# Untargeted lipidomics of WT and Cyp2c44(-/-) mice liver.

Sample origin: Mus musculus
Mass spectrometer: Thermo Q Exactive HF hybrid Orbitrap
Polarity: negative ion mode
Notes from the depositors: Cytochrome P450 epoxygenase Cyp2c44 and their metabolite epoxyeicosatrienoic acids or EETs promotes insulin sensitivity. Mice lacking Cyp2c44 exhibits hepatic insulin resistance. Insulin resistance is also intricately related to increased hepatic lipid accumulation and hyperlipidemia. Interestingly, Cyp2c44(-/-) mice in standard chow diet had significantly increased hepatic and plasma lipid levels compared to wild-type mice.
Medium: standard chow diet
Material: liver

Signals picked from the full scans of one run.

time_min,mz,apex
6.54,605.4793,1.8e5
6.56,914.5425,6.1e5
6.56,449.2682,3.5e5
6.58,354.3021,8.5e5
6.58,608.3568,2.5e5
6.58,891.5462,2.0e5
6.58,864.5249,1.2e5
6.60,858.5514,6.4e5
6.60,604.3629,5.0e5
6.60,524.3728,4.6e5
6.60,752.4515,3.5e5
6.60,483.2585,1.6e5
6.60,940.5585,1.3e5
6.62,842.5207,8.8e5
6.62,630.3781,7.5e5
6.62,782.4618,3.4e5
6.62,866.5784,2.1e5
6.62,229.1448,1.2e5
6.62,269.2126,1.1e5
6.64,407.2580,5.3e5
6.64,846.5146,5.0e5
6.64,642.3783,4.7e5
6.64,433.2818,4.7e5
6.64,660.4250,4.4e5
6.64,502.3034,4.3e5
6.64,942.5744,2.8e5
6.64,650.4036,1.5e5
6.64,271.1919,1.0e5
6.64,301.2181,9.2e4
6.66,485.3126,1.0e6
6.66,475.2835,8.1e5
6.66,371.2815,7.6e5
6.66,744.4476,3.9e5
6.66,423.2529,3.0e5
6.66,483.2971,2.7e5
6.66,477.2813,2.3e5
6.66,518.2980,1.7e5
6.66,469.4269,1.4e5
6.66,477.3954,1.4e5
6.66,429.1761,1.3e5
